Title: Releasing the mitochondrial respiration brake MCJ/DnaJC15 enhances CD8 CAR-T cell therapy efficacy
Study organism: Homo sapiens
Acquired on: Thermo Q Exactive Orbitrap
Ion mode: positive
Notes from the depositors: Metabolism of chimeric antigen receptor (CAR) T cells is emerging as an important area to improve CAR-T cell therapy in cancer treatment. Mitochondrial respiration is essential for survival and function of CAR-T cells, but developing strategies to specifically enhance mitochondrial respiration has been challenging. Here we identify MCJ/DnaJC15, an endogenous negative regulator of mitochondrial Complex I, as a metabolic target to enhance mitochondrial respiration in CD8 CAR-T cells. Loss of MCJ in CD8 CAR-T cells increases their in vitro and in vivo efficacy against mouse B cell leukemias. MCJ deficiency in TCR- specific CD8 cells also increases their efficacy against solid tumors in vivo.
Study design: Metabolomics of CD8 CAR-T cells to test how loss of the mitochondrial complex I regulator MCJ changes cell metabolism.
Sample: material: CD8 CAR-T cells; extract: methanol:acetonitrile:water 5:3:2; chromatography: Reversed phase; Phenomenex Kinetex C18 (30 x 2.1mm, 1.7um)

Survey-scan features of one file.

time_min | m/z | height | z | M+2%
0.57 | 94.045 | 6.1e4 | - | -
0.58 | 167.107 | 2.2e5 | - | -
0.58 | 109.101 | 2.0e5 | - | -
0.58 | 430.052 | 1.8e5 | - | -
0.58 | 135.117 | 1.6e5 | - | -
0.58 | 186.222 | 1.8e5 | - | -
0.58 | 139.963 | 7.2e4 | - | -
0.58 | 97.969 | 5.3e4 | - | -
0.58 | 121.101 | 5.2e4 | - | -
0.59 | 354.285 | 1.5e5 | - | -
0.59 | 185.115 | 1.1e5 | - | -
0.59 | 261.112 | 1.1e5 | - | -
0.59 | 111.968 | 8.6e4 | - | -
0.59 | 141.091 | 7.6e4 | - | -
0.59 | 150.058 | 7.1e4 | - | -
0.59 | 157.989 | 6.6e4 | - | -
0.59 | 271.916 | 6.5e4 | - | -
0.59 | 343.174 | 3.7e4 | - | -
0.59 | 325.122 | 1.9e5 | - | -
0.59 | 155.991 | 1.1e5 | - | -
0.59 | 287.889 | 8.6e4 | - | -
0.59 | 324.238 | 7.7e4 | - | -
0.59 | 170.961 | 7.2e4 | - | -
0.59 | 137.046 | 6.1e4 | - | -
0.59 | 131.974 | 6.0e4 | - | -
0.59 | 413.266 | 4.8e4 | - | -
0.59 | 124.039 | 3.5e4 | - | -
0.59 | 150.091 | 3.5e4 | - | -
0.59 | 203.007 | 3.1e4 | - | -
0.60 | 140.011 | 1.5e5 | - | -
0.60 | 230.175 | 1.5e5 | - | -
0.60 | 242.175 | 8.3e4 | - | -
0.60 | 136.062 | 6.1e4 | - | -
0.60 | 327.217 | 5.2e4 | - | -
0.61 | 367.269 | 2.2e5 | - | -
0.61 | 215.980 | 2.2e5 | - | -
0.61 | 268.063 | 1.8e5 | - | -
0.61 | 550.161 | 1.7e5 | - | -
0.61 | 208.039 | 1.7e5 | - | -
0.61 | 328.915 | 1.5e5 | - | -
